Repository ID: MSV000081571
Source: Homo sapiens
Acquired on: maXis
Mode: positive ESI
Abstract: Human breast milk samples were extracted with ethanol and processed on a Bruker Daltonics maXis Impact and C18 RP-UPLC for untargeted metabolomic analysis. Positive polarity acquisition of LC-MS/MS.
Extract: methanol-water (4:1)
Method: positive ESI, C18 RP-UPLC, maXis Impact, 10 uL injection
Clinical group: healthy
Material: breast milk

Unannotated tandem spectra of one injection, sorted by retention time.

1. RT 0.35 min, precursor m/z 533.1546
362.095;100.0
272.065;53.0
353.092;52.2
191.038;52.1
263.059;38.3
281.070;33.5
200.042;28.5
321.049;19.0
182.031;13.5
279.039;11.1
344.086;10.2
363.099;9.2
261.027;8.5
354.091;8.3

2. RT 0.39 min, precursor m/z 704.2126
365.105;100.0
362.097;42.8
163.059;13.7
353.091;6.4
366.108;6.0
325.111;5.3
145.049;5.2
272.064;4.6

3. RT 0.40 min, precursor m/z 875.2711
362.096;100.0
533.154;13.5
363.098;9.1
533.655;5.2

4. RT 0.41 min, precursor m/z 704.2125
365.105;100.0
362.096;43.1
163.060;15.4
353.091;6.4
145.048;5.3
366.109;5.1
325.113;5.0

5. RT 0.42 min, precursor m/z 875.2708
362.097;100.0
533.155;12.1
363.098;8.5
533.657;5.8

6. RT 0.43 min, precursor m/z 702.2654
362.096;100.0
163.060;40.4
353.091;17.7
325.112;17.5
145.049;14.7
272.064;11.6
365.104;11.5
363.101;6.2
281.069;6.0
343.123;5.3

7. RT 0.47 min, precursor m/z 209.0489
98.976;100.0
153.006;21.5
179.021;18.3
128.983;17.9
146.996;16.6
146.058;15.2
165.008;14.7
134.996;13.5
116.985;12.6
97.030;12.5
170.994;11.9
110.972;10.2
84.959;9.9
161.015;9.6

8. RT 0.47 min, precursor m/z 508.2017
120.080;100.0
166.085;66.2
121.082;11.2
365.108;9.4
167.089;5.0
145.048;4.6

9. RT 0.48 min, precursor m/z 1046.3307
362.097;100.0
533.154;47.0
533.660;19.0
365.103;14.2
534.160;8.6
363.101;8.6
325.112;5.3

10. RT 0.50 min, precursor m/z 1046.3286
362.096;100.0
533.155;40.1
533.655;22.4
365.107;12.9
363.100;11.8
534.153;6.6
325.115;6.3
163.060;6.0

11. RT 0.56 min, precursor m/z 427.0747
279.037;100.0
261.029;64.6
237.028;20.8
170.997;19.3
297.049;13.9
98.974;10.5
189.006;10.5
201.010;10.3
219.018;8.5
195.009;8.3
203.020;8.0
185.011;7.4
307.029;7.1
205.009;6.3

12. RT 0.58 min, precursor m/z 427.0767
279.039;100.0
261.027;55.6
219.016;32.2
170.994;31.8
201.012;27.1
177.003;20.4
189.005;13.1
237.028;13.1
297.047;11.3
161.017;10.7
321.043;10.3
185.009;9.7
191.023;8.5
203.023;7.6

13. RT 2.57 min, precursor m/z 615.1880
337.104;100.0
301.073;12.2
338.109;12.2

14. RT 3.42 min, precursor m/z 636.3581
420.228;100.0
252.109;83.3
110.070;60.6
448.230;53.0
420.725;47.0
363.206;45.1
392.229;44.8
294.180;43.9
208.109;43.2
205.120;43.1
588.352;41.0
183.148;39.5
209.091;34.8
181.098;29.4

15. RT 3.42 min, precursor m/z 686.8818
230.113;100.0
119.081;82.3
183.148;76.2
211.144;58.7
365.204;49.3
195.076;47.2
252.108;40.5
448.231;39.3
572.332;38.5
282.183;36.6
470.272;29.3
413.734;27.4
519.269;26.8
365.707;22.3

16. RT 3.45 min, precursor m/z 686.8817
230.112;100.0
183.147;91.4
119.082;61.5
211.143;49.5
195.076;41.6
252.108;35.3
110.071;34.9
572.327;28.6
365.209;26.8
334.186;25.6
365.706;24.4
448.235;24.3
282.181;23.9
205.119;23.0

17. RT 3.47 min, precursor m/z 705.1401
229.153;100.0
644.006;9.9
230.161;9.1
588.007;8.0
498.829;7.3
243.113;7.3
296.129;6.9
588.695;6.9
111.053;6.7
282.996;6.6
110.024;6.5
676.644;6.5
85.047;6.4
625.889;6.3

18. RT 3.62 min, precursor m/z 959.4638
286.176;100.0
287.178;23.4
211.143;13.4
858.404;9.0
183.150;8.2
288.179;6.3
888.175;4.5
385.242;4.3
858.659;4.3
215.138;4.2

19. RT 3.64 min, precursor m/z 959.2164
286.176;100.0
211.142;16.0
287.183;12.7
189.129;10.3
183.151;7.5
729.346;6.5
212.146;6.4
858.914;5.8
859.898;5.7
888.427;5.3
830.437;5.1
568.271;4.3
863.138;4.2
147.083;4.1

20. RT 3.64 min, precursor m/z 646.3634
199.144;100.0
227.100;92.7
226.117;90.1
171.148;84.3
169.133;63.7
198.125;48.6
199.107;46.5
226.156;44.8
340.186;42.0
312.230;31.3
600.264;30.7
115.086;28.4
215.139;25.4
374.172;24.8

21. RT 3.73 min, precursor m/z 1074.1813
286.175;100.0
183.145;20.3
287.176;10.8
211.143;10.1
337.105;6.0
716.638;5.8
244.091;5.7
385.243;5.7
189.117;5.5
945.799;5.5
800.356;5.4
595.256;5.2
839.860;5.2
132.983;5.1

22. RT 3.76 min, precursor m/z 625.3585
622.029;100.0
623.032;30.6
540.006;14.9
477.989;6.2
558.014;4.9

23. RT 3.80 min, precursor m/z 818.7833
199.144;100.0
226.118;82.4
171.146;76.1
169.132;66.6
198.122;27.9
227.103;26.7
312.229;22.6
200.150;21.2
752.420;21.0
340.187;18.9
649.997;18.8
753.413;17.7
752.742;16.1
715.375;16.1

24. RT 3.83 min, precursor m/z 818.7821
199.142;100.0
226.119;69.8
171.151;35.9
197.131;28.6
169.131;24.7
227.106;21.6
312.231;20.7
211.143;16.5
200.146;15.7
740.439;15.4
340.182;14.6
136.077;14.2
198.120;11.8
452.208;11.4

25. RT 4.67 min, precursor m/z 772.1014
229.155;100.0
226.117;45.8
110.072;18.1
230.157;17.3
120.079;16.3
601.295;15.1
211.140;14.2
226.151;13.7
340.202;11.2
183.150;10.6
339.200;10.1
341.144;10.0
245.126;9.6
136.074;7.3

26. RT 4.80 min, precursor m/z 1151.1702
226.116;100.0
410.244;43.3
340.165;38.8
367.232;37.9
245.127;36.8
268.167;36.2
211.145;35.0
578.322;33.0
776.460;31.7
453.249;31.5
318.140;31.2
578.293;31.2
183.149;30.0
261.128;29.0

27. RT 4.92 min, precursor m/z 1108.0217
345.178;100.0
226.120;71.9
436.252;41.6
780.426;38.6
346.178;35.2
198.124;19.7
408.260;16.8
211.144;16.6
327.167;15.6
183.149;14.3
781.429;14.2
555.320;14.0
470.242;11.7
598.297;11.5

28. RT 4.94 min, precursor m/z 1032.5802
226.118;100.0
458.263;36.5
436.252;33.7
199.140;24.0
211.143;23.2
323.167;22.9
138.054;15.3
453.244;15.0
422.231;14.2
171.150;13.6
197.127;13.4
354.176;12.5
459.262;12.4
183.146;12.1

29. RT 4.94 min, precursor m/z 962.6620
226.118;100.0
199.141;51.3
211.141;37.2
183.148;32.0
323.170;28.1
171.148;23.6
312.229;19.2
354.175;19.2
197.127;18.6
436.254;17.2
453.241;15.5
697.374;15.1
129.103;14.9
198.122;14.3

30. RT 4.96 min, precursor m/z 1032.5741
226.119;100.0
183.149;33.8
211.143;28.8
198.126;26.9
323.167;25.6
436.257;25.2
199.143;22.2
129.102;16.4
197.128;15.8
110.071;14.9
453.241;13.9
327.166;13.8
598.307;13.1
862.462;13.0

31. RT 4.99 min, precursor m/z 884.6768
226.118;100.0
183.149;43.0
211.142;29.9
198.122;22.7
354.176;21.7
339.203;19.7
323.170;19.4
367.231;16.1
387.196;15.1
120.080;14.7
129.101;14.7
169.133;14.2
410.240;13.8
268.166;13.2

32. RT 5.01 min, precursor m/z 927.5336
226.118;100.0
183.148;40.1
211.143;22.8
624.366;21.2
323.174;18.8
354.176;17.1
507.221;16.3
198.123;16.1
115.085;14.9
309.151;14.8
217.132;14.7
511.285;14.3
697.367;13.9
169.136;12.6

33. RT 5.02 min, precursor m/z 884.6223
226.117;100.0
183.148;46.2
211.144;35.0
198.124;25.1
323.171;21.8
120.080;21.7
169.131;18.8
217.135;17.2
115.088;15.4
110.069;15.0
129.103;14.7
101.069;14.3
226.154;14.0
354.175;13.7

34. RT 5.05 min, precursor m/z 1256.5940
226.118;100.0
211.145;45.0
436.259;44.5
323.174;42.2
511.287;38.0
1143.666;32.0
624.376;30.5
227.122;29.8
183.149;29.7
115.085;29.4
339.201;26.6
470.244;26.2
1059.624;23.9
280.164;23.4

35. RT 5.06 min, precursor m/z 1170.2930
226.117;100.0
640.382;58.8
183.149;58.3
436.256;54.1
211.142;47.0
511.288;35.1
598.302;34.6
323.169;32.5
309.154;25.6
640.882;25.5
631.375;25.2
624.368;24.7
339.203;24.4
507.226;24.3

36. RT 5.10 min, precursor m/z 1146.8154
226.120;100.0
183.146;44.4
211.144;32.9
436.251;26.4
440.250;21.0
215.139;20.2
354.172;18.4
245.127;18.4
197.129;17.6
410.239;17.6
572.327;17.4
1060.632;16.5
233.127;16.3
198.120;15.5

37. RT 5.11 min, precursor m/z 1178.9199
226.118;100.0
211.143;42.1
511.284;33.0
183.150;30.9
341.181;23.0
198.117;22.9
323.175;21.5
624.380;19.7
436.250;19.0
598.304;17.3
1060.633;16.9
227.121;15.6
305.159;15.5
470.245;14.4

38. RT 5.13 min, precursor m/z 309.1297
309.130;100.0
237.097;23.8
105.032;11.0
219.085;9.5
181.856;8.0
273.887;7.3
203.988;7.1
207.930;7.1
306.883;7.0
201.078;6.4
279.945;6.2
232.921;6.1
207.048;6.0
102.968;5.9

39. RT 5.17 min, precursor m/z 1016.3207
226.119;100.0
183.149;52.4
323.169;38.0
624.369;31.4
436.255;28.1
511.285;26.7
354.172;26.4
211.144;24.8
625.378;20.2
198.125;19.8
226.153;18.5
598.299;18.3
640.395;17.8
129.100;17.4

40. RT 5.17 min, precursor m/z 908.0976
226.118;100.0
183.149;39.8
211.144;39.3
198.122;28.4
323.170;22.6
354.174;21.7
203.123;19.9
507.227;19.5
436.250;19.4
110.071;18.8
129.102;16.0
327.165;15.3
578.303;15.1
226.152;13.7

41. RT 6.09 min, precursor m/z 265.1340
265.131;100.0
247.122;75.0
229.108;27.5
211.100;15.6
248.124;15.5
230.112;4.9
106.943;3.0

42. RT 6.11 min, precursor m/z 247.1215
247.121;100.0
229.111;17.8
211.099;15.2
229.068;14.4
223.087;12.5
208.962;11.4
124.947;11.3
150.977;8.5
183.906;8.5
79.052;8.4
195.124;8.3
245.136;8.2
130.998;7.8

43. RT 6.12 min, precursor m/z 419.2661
265.132;100.0
247.121;51.4
229.109;15.8
283.141;11.5
266.133;10.9
211.101;6.2
248.126;5.6

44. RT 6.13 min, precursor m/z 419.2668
265.131;100.0
247.122;40.4
229.109;20.8
266.132;13.6
283.143;7.0
211.097;6.7

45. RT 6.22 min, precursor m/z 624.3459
622.028;100.0
540.005;14.4
477.989;7.0
413.976;4.7
558.013;4.4

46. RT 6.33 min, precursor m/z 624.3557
622.028;100.0
540.006;13.1
477.986;5.7
558.015;4.2

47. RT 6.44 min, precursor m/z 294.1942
275.151;100.0
167.023;55.0
149.011;41.1
223.048;33.6
257.142;32.9
130.999;22.8
276.157;14.4
239.138;13.1
90.015;6.9
283.033;6.2
237.109;6.0
112.991;5.9
134.992;5.9
258.224;5.8

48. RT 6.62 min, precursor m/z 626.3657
623.030;100.0
624.036;29.1
540.999;13.7
339.292;11.9
622.027;11.5
234.052;8.9
311.197;7.3
276.064;6.2
413.970;6.2
524.316;6.0
340.293;5.7
542.322;5.6
170.085;5.5
476.906;5.4

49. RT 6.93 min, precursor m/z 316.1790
275.153;100.0
293.163;41.3
257.141;33.2
239.130;15.7
149.059;13.9
276.154;12.7
311.172;12.1
271.095;7.3
105.033;7.0
258.150;4.9
269.079;4.5

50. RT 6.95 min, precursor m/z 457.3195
275.153;100.0
293.163;51.7
257.142;20.9
276.156;14.7
239.131;12.5
311.173;7.1
277.186;6.4
294.166;4.6

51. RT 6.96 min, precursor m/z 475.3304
275.152;100.0
293.162;35.9
257.143;27.3
276.156;10.9
239.129;8.4
294.167;7.5
311.175;6.4

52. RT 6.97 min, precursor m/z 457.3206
275.153;100.0
293.163;46.1
257.141;18.6
276.157;17.2
239.131;12.8
277.186;5.7
311.174;5.5
294.167;4.3

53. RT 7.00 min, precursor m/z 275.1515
275.152;100.0
257.142;22.0
239.129;14.9
258.146;7.0
240.132;2.6
163.027;2.1
145.016;2.0
245.107;2.0
241.169;1.9
148.047;1.8
233.144;1.8
233.112;1.7
97.968;1.7
215.114;1.6

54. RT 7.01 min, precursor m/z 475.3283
275.152;100.0
293.162;36.8
276.154;12.4
257.140;12.3
239.130;8.9
311.185;6.0

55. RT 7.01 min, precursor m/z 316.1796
275.151;100.0
293.162;63.8
257.141;25.9
239.132;22.6
149.060;16.4
276.162;9.0
294.171;7.1
105.035;5.6
258.147;5.4
271.094;4.2
277.162;4.1

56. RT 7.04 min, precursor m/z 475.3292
275.155;100.0
293.160;72.5
257.142;37.2
276.160;22.6
294.161;12.8
311.171;12.3
239.131;8.6
239.152;6.0
452.986;5.5
179.063;5.4
320.937;5.1
279.046;4.7
408.018;4.5
105.031;4.5

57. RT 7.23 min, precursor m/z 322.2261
303.184;100.0
285.172;49.6
167.021;37.9
149.010;28.8
223.047;15.9
267.163;15.5
131.001;14.9
304.182;11.1
241.060;8.1
134.994;7.9
82.983;7.7
283.161;6.0
265.149;5.7
278.113;5.7

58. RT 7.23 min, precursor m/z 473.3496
303.185;100.0
223.049;72.0
359.208;45.2
377.223;44.1
322.224;33.5
267.164;22.6
217.124;22.1
473.347;21.1
285.176;19.5
167.023;19.4
285.236;14.7
131.001;14.5
112.027;12.1
322.731;11.2

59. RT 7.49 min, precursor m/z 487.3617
487.360;100.0
367.194;11.0
321.995;3.4
337.222;3.4
329.206;3.3
163.028;3.0
441.249;2.9
189.007;2.9
122.978;2.8
343.030;2.8
252.118;2.7
206.005;2.6
245.031;2.6
296.250;2.5

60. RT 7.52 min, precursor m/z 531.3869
531.388;100.0
337.202;12.6
485.234;5.2
244.977;4.3
318.008;4.3
379.105;4.3
119.086;4.2
364.007;4.0
342.072;4.0
413.871;3.9
271.932;3.8
245.027;3.7
344.200;3.7
259.976;3.6

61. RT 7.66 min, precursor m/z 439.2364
337.205;100.0
319.194;30.7
355.219;16.3
338.208;9.1
167.018;8.5
340.321;6.2
283.265;6.0
356.219;5.6

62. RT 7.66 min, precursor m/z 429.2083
337.204;100.0
319.197;40.9
338.212;19.0
355.223;12.5
335.184;6.9
209.089;6.4
320.206;5.6
317.183;5.6
211.095;5.4
165.073;5.3
313.997;5.2
333.144;5.2
167.020;5.0
201.015;4.8

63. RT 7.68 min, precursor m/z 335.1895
335.188;100.0
317.179;77.8
140.985;12.5
318.181;11.9
187.004;11.7
174.989;11.1
166.998;10.4
169.013;10.3
333.158;9.5
191.000;9.3
170.994;9.1
142.999;8.8
189.003;8.5
160.988;7.8

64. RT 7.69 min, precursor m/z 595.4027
335.189;100.0
317.179;69.7
336.194;18.5
318.182;13.8

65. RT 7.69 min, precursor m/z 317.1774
317.177;100.0
149.060;52.0
106.034;22.2
245.109;21.1
146.997;14.2
165.006;14.2
211.061;12.7
183.017;11.7
274.204;11.6
110.971;11.5
315.169;10.7
151.027;10.5
147.965;10.3
235.104;9.9

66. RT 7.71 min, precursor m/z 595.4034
335.189;100.0
317.178;72.6
336.193;22.7
318.182;9.3
353.196;4.3

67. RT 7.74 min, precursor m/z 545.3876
335.188;100.0
317.181;63.2
336.194;16.7
318.183;15.5
353.196;4.1

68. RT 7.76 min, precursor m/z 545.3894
335.190;100.0
317.178;67.9
336.193;13.7
318.183;10.3
353.203;6.6
337.190;5.4

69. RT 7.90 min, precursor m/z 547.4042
329.200;100.0
311.189;90.6
293.182;25.0
312.196;16.1
330.202;11.7
313.193;4.0

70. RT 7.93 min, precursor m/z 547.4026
311.189;100.0
329.200;64.2
293.178;26.6
330.203;14.5
312.190;9.7
545.399;9.4
494.007;7.3
242.985;6.8
445.215;6.7
200.979;6.2
313.219;6.0
444.082;6.0
506.357;5.8
235.022;5.7

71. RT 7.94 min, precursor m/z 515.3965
331.216;100.0
231.142;64.4
350.258;57.9
223.050;56.2
313.205;38.6
387.241;37.8
405.252;31.0
350.760;24.4
149.011;23.5
295.194;20.3
112.027;18.1
349.227;15.0
131.002;13.7
240.145;11.7

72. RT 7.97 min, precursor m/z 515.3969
331.214;100.0
350.257;84.4
231.142;70.5
313.208;64.1
223.049;51.5
387.242;39.2
167.024;29.3
149.012;28.5
405.250;27.7
240.145;27.5
131.001;25.6
350.757;25.0
332.217;23.9
313.273;20.9

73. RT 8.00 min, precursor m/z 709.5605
353.266;100.0
379.282;85.9
354.268;19.4
380.283;16.6
184.075;5.9
363.262;4.2

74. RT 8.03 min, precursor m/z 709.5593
353.267;100.0
379.282;70.0
354.273;23.4
380.285;9.7
184.071;6.5
355.271;4.2

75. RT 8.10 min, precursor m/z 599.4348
337.205;100.0
319.194;21.4
355.215;18.2
338.209;13.2
356.215;4.1

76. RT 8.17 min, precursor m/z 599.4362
337.205;100.0
319.195;32.0
338.210;25.2
355.216;25.0
320.196;6.8
356.216;5.5
339.210;4.4

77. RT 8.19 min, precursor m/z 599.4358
337.205;100.0
319.194;32.1
355.216;21.2
338.209;20.4

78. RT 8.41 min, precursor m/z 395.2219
189.006;100.0
174.991;87.5
170.996;53.4
148.963;36.0
185.011;33.4
199.025;32.8
176.983;31.1
181.049;29.8
177.012;26.3
195.070;25.9
191.017;24.7
156.978;24.3
161.009;24.3
116.981;23.6

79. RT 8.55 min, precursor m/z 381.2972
189.006;100.0
174.989;75.5
185.011;59.0
170.993;45.7
199.028;42.4
176.986;42.1
157.015;32.4
131.000;28.8
143.000;27.1
203.020;26.8
191.000;26.7
187.003;26.6
181.052;24.3
149.012;21.2

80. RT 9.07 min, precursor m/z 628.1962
355.071;100.0
223.064;66.8
299.064;66.6
285.010;51.6
356.074;42.1
225.040;38.4
357.070;21.1
359.031;20.7
371.099;19.6
303.018;17.8
266.997;15.6
281.053;15.6
167.057;12.4
287.010;11.0

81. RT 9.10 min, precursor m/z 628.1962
355.071;100.0
299.062;79.7
223.064;61.2
285.012;53.4
225.042;42.5
356.072;39.0
167.054;34.1
357.070;28.9
300.067;24.3
359.027;21.2
371.095;19.5
281.048;17.4
224.071;17.2
303.020;13.8

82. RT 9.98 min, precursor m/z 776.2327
355.070;100.0
299.063;51.7
223.064;36.3
359.029;28.8
356.073;28.0
285.011;27.8
371.100;27.1
373.079;20.7
429.091;19.3
167.055;18.9
357.068;17.9
300.063;16.2
225.044;15.5
341.018;14.2

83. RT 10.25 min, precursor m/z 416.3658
151.074;100.0
191.106;35.8
416.367;30.8
150.067;30.2
152.081;19.6
177.091;13.8
123.078;11.0
205.120;6.4
137.063;5.2
192.115;4.9
124.090;4.4
107.098;4.3
151.104;4.3
149.097;4.1

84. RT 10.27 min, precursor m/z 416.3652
151.075;100.0
150.067;33.5
191.106;29.7
416.369;16.4
152.077;13.0
123.081;9.3
177.093;4.2

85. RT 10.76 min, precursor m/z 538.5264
264.267;100.0
282.276;35.4
265.273;12.6
252.276;8.3
257.266;5.3
93.072;5.1
281.052;5.1
96.076;5.0
307.109;4.3
521.508;4.2

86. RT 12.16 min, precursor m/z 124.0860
124.085;100.0
109.073;12.3
106.065;12.0
107.057;10.9
95.058;10.8
122.090;7.4
92.046;6.1
108.063;5.8
107.084;5.6
80.047;4.9
121.090;4.0
104.051;4.0
